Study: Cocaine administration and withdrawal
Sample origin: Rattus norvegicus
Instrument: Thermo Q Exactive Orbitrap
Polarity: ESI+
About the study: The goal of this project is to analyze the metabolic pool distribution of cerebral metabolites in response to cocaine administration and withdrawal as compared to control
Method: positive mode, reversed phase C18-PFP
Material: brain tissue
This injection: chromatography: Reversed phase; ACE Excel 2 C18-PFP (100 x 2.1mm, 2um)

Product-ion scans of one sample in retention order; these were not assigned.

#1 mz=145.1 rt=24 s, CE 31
{"msms": {"71.1": 101, "85.1": 9897, "86.1": 693, "98.2": 410, "99.2": 1788, "102.2": 291, "103.1": 592, "117.1": 179, "126.2": 496, "127.1": 10000}}

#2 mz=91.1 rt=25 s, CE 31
{"msms": {"60.9": 103, "63.3": 311, "73.1": 10000, "74.0": 126}}

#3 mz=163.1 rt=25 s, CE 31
{"msms": {"89.1": 2732, "100.2": 136, "101.1": 612, "103.2": 127, "105.1": 293, "107.1": 10000, "116.1": 274, "117.1": 1074, "118.0": 912, "119.0": 382, "120.1": 120, "121.2": 286, "127.0": 207, "129.9": 282, "131.0": 609, "132.0": 3384, "133.9": 2303, "135.0": 412, "136.1": 177, "144.0": 507, "145.1": 2101, "146.0": 1108, "147.1": 268, "149.1": 133, "150.1": 151}}

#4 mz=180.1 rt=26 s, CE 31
{"msms": {"97.1": 112, "105.1": 451, "119.2": 174, "120.1": 135, "121.2": 183, "123.2": 236, "132.1": 445, "133.1": 6528, "134.1": 7925, "135.2": 2174, "137.1": 233, "138.2": 350, "139.2": 193, "145.0": 407, "146.9": 184, "147.9": 190, "149.1": 161, "150.0": 198, "151.0": 939, "152.1": 1775, "153.0": 275, "161.1": 1322, "162.0": 3474, "163.1": 10000}}

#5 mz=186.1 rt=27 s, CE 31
{"msms": {"73.0": 122, "74.1": 119, "75.1": 190, "77.2": 535, "95.1": 916, "97.2": 139, "100.1": 159, "104.2": 789, "107.2": 203, "109.2": 173, "110.1": 3406, "111.2": 496, "120.1": 1333, "121.1": 188, "123.2": 2408, "125.1": 372, "126.1": 166, "127.2": 108, "129.0": 172, "138.2": 459, "139.1": 1060, "140.2": 460, "141.1": 316, "142.4": 286, "143.1": 1367, "144.0": 157, "149.1": 760, "150.3": 394, "151.2": 1317, "153.1": 561, "157.2": 1661, "158.2": 402, "167.1": 6963, "168.4": 4492, "169.1": 10000, "170.0": 9219}}

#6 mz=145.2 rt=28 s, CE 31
{"msms": {"85.1": 9980, "86.1": 618, "98.1": 261, "99.1": 1726, "102.1": 244, "103.1": 644, "117.1": 193, "127.0": 10000, "128.1": 195}}

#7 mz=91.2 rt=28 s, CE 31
{"msms": {"61.0": 113, "62.4": 304, "63.3": 366, "72.1": 318, "73.1": 10000, "91.1": 110}}

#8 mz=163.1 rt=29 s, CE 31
{"msms": {"89.1": 2737, "100.4": 114, "101.2": 768, "103.1": 238, "105.2": 349, "107.1": 10000, "116.1": 210, "117.1": 1174, "118.0": 736, "119.0": 479, "121.2": 345, "127.1": 199, "130.0": 328, "131.0": 573, "132.0": 3323, "133.4": 258, "134.0": 1637, "135.1": 365, "136.2": 156, "144.1": 505, "145.1": 1874, "146.0": 800, "147.1": 307, "149.2": 149, "150.1": 120}}

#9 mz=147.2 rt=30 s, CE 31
{"msms": {"58.1": 327, "72.1": 5083, "73.1": 341, "75.1": 2446, "76.2": 171, "112.1": 1131, "113.2": 155, "129.1": 10000, "130.2": 1322}}

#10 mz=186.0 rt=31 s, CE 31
{"msms": {"77.1": 721, "95.1": 1130, "97.1": 210, "100.2": 273, "104.2": 1044, "109.2": 167, "110.2": 3599, "111.1": 525, "113.1": 103, "120.1": 1376, "121.1": 137, "123.2": 2273, "125.1": 468, "126.2": 267, "127.2": 174, "129.1": 199, "138.2": 500, "139.1": 1310, "140.3": 388, "141.1": 338, "142.9": 2007, "149.2": 523, "150.4": 231, "151.1": 1123, "153.0": 367, "155.1": 142, "156.6": 248, "157.2": 1285, "158.2": 644, "159.0": 101, "167.1": 7559, "168.5": 5591, "169.2": 7246, "170.1": 10000}}

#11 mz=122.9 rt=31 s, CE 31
{"msms": {"57.2": 1365, "67.2": 1489, "77.2": 284, "79.1": 1766, "81.1": 10000, "93.1": 312, "94.2": 1008, "95.2": 5366, "100.0": 313, "104.1": 657, "105.1": 1582, "106.0": 147, "107.1": 148, "112.2": 172, "113.7": 240, "114.8": 538, "123.2": 803}}

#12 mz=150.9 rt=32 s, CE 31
{"msms": {"89.1": 248, "91.1": 114, "93.2": 931, "95.2": 161, "103.1": 109, "104.1": 347, "105.1": 140, "107.1": 8901, "109.1": 2000, "117.0": 182, "118.0": 324, "119.0": 125, "121.1": 121, "122.1": 434, "123.1": 2303, "127.0": 526, "131.9": 3240, "133.0": 10000, "134.1": 297}}

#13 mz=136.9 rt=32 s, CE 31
{"msms": {"55.1": 220, "67.4": 109, "69.0": 128, "81.2": 1937, "82.9": 169, "88.4": 106, "89.1": 1013, "90.0": 189, "91.1": 2200, "92.1": 575, "93.0": 3938, "94.1": 228, "95.2": 3242, "97.3": 312, "98.0": 105, "100.1": 844, "101.1": 740, "102.2": 150, "103.1": 838, "104.2": 1298, "105.2": 614, "106.9": 834, "108.1": 2629, "109.2": 4949, "110.1": 204, "115.9": 718, "116.9": 756, "118.0": 10000, "119.0": 6528, "119.7": 172, "127.2": 482, "128.3": 1375, "137.3": 231}}

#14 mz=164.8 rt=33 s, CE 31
{"msms": {"81.1": 138, "89.1": 143, "90.0": 124, "94.1": 105, "99.2": 103, "103.2": 159, "104.0": 105, "105.1": 312, "106.1": 252, "107.1": 656, "108.2": 444, "109.3": 231, "114.1": 108, "116.1": 129, "117.1": 804, "118.0": 2932, "119.1": 533, "120.1": 245, "121.2": 1602, "122.2": 361, "123.2": 1002, "131.9": 10000, "133.1": 3101, "134.1": 4817, "135.0": 472, "136.0": 1069, "137.1": 804, "142.2": 111, "146.0": 5171, "147.0": 8809, "148.1": 250, "149.5": 140, "150.1": 423, "151.0": 286, "159.2": 110, "165.0": 1194}}

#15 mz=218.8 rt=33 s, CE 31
{"msms": {"200.9": 10000, "218.8": 514}}

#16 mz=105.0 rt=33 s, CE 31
{"msms": {"87.1": 10000}}

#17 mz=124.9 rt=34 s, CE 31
{"msms": {"56.3": 191, "57.3": 194, "58.2": 194, "68.1": 217, "79.2": 138, "81.2": 2170, "82.2": 1544, "83.2": 310, "84.5": 559, "85.1": 881, "91.5": 574, "93.0": 638, "95.1": 122, "96.2": 359, "97.1": 2969, "98.2": 508, "103.2": 963, "104.2": 126, "106.2": 2271, "107.1": 1233, "108.0": 671, "115.2": 10000, "125.1": 919}}

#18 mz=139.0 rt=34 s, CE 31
{"msms": {"69.0": 219, "81.2": 365, "83.1": 974, "93.1": 905, "95.0": 2004, "96.1": 359, "97.2": 370, "109.1": 1035, "110.1": 450, "111.1": 1492, "112.1": 257, "121.1": 10000, "122.2": 613, "127.2": 258, "129.6": 1180, "130.4": 423, "139.1": 222}}

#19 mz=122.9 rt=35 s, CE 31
{"msms": {"57.2": 1680, "63.2": 167, "67.2": 1050, "70.2": 119, "75.1": 121, "76.3": 295, "76.9": 144, "79.1": 1248, "81.2": 10000, "88.1": 227, "93.1": 286, "94.3": 1882, "95.2": 4575, "96.2": 285, "104.2": 1248, "105.1": 598, "107.1": 137, "108.0": 597, "113.1": 548, "123.1": 1687}}

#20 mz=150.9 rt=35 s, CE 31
{"msms": {"89.3": 214, "93.2": 807, "95.1": 192, "96.1": 169, "103.3": 147, "104.1": 273, "105.0": 252, "106.0": 308, "107.1": 8950, "108.2": 108, "109.2": 2360, "117.1": 171, "118.1": 564, "119.1": 110, "122.0": 491, "123.1": 3870, "124.2": 101, "127.2": 786, "131.3": 519, "132.2": 2744, "133.0": 10000, "134.1": 338, "142.2": 286}}

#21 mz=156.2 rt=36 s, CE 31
{"msms": {"95.1": 167, "110.1": 10000, "111.2": 203}}

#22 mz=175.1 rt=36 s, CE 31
{"msms": {"60.1": 4727, "70.2": 685, "72.2": 194, "112.1": 605, "113.1": 115, "114.1": 393, "115.1": 275, "116.1": 5459, "130.1": 4185, "133.2": 128, "140.2": 326, "157.1": 7886, "158.1": 10000, "159.3": 127}}

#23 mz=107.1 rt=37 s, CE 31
{"msms": {"89.1": 10000, "91.4": 417, "98.7": 582, "107.0": 5371}}

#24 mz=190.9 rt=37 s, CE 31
{"msms": {"123.0": 10000}}

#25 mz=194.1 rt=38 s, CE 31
{"msms": {"122.9": 340, "125.0": 10000, "126.0": 150, "127.0": 115, "148.1": 165, "176.1": 503}}

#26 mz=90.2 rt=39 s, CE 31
{"msms": {"72.1": 10000}}

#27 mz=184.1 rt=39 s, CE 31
{"msms": {"60.1": 1273, "71.3": 177, "86.1": 10000, "87.2": 494, "104.2": 133, "125.0": 2683, "166.1": 266}}

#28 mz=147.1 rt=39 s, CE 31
{"msms": {"101.2": 154, "130.0": 10000}}

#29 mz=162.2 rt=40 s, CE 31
{"msms": {"60.1": 10000, "61.2": 308, "85.1": 681, "102.2": 3813, "103.1": 9551, "104.2": 385, "162.3": 142}}

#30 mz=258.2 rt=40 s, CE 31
{"msms": {"104.2": 10000, "105.1": 119}}

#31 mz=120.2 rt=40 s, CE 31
{"msms": {"74.1": 9595, "102.1": 10000}}

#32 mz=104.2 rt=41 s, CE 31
{"msms": {"58.2": 114, "86.1": 3674, "87.1": 10000}}

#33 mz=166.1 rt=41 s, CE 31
{"msms": {"56.1": 605, "74.1": 3542, "75.1": 10000, "100.1": 149, "102.1": 375, "120.0": 301, "131.0": 614, "147.9": 691, "149.0": 7817}}

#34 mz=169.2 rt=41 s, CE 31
{"msms": {"56.1": 701, "72.1": 432, "74.1": 4102, "75.2": 260, "76.2": 102, "77.1": 1660, "78.1": 10000, "100.1": 120, "102.1": 362, "123.1": 359, "133.1": 111, "134.0": 651, "141.2": 159, "150.0": 163, "151.1": 2854, "152.1": 7515}}

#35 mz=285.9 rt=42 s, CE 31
{"msms": {"170.1": 106, "268.0": 10000}}

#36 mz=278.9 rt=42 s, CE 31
{"msms": {"134.0": 122, "145.1": 210, "149.1": 122, "181.1": 131, "204.9": 309, "221.1": 116, "225.2": 236, "226.1": 110, "243.1": 1278, "244.2": 250, "261.0": 10000}}

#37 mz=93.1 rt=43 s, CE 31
{"msms": {"57.1": 647, "75.2": 10000}}

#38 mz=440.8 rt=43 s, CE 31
{"msms": {"162.7": 129, "225.0": 341, "260.9": 6494, "278.9": 5479, "324.3": 234, "325.0": 2351, "342.7": 853, "386.9": 152, "422.8": 10000}}

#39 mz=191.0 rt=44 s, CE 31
{"msms": {"57.2": 201, "75.2": 550, "93.0": 10000, "99.0": 833}}

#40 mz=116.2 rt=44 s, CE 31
{"msms": {"70.1": 10000, "71.2": 249, "116.2": 123}}
